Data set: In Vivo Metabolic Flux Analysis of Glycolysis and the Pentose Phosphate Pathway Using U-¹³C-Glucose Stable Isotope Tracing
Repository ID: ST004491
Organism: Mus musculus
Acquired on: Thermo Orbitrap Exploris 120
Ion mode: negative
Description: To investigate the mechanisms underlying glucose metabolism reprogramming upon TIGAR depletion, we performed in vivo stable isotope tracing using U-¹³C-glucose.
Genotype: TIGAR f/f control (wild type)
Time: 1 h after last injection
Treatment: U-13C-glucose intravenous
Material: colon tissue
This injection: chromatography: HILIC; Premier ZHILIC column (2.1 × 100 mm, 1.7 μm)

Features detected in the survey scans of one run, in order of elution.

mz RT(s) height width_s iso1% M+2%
115.0037 252 4.5e5 3 - -
85.0043 252 3.8e5 5 - -
168.9893 252 2.1e5 4 - -
103.0037 252 5.0e5 1 - -
223.0283 253 1.6e5 28 - -
259.0129 253 8.5e5 9 8 6
163.0248 253 2.9e5 12 - -
75.0088 254 9.7e5 13 3 -
118.0510 254 3.7e5 2 - -
142.9986 254 7.4e5 2 - -
103.0037 254 6.7e5 2 4 -
163.0248 254 3.0e5 1 - -
89.0244 254 1.1e6 9 - -
176.0281 254 2.6e5 2 - -
87.0087 254 2.2e5 3 - -
71.0139 255 4.0e5 3 - -
103.0037 255 6.1e5 2 4 -
275.0539 255 1.9e5 3 - -
118.0510 255 3.7e5 3 - -
173.0091 256 8.7e5 5 - -
179.0561 256 8.3e5 2 - -
74.0247 256 5.1e5 4 - -
134.8947 256 2.7e5 7 - -
146.9660 256 4.1e5 1 - -
71.0139 256 6.5e5 2 - -
146.9660 256 5.1e5 4 - -
156.0278 256 3.3e5 1 - -
275.0409 257 2.9e5 3 11 -
116.9286 257 1.4e6 2 - -
89.0244 257 9.8e5 1 - -
215.0328 257 3.0e5 2 24 34
239.0773 257 2.8e5 5 - -
187.0976 257 2.3e5 2 11 -
161.0455 257 1.6e5 3 - -
179.0561 257 1.2e6 2 7 -
208.9858 257 3.5e5 4 - -
145.0619 257 1.3e6 1 - -
156.0279 257 4.4e5 2 - -
290.9450 257 3.2e5 11 13 -
127.0511 257 2.2e5 1 - -
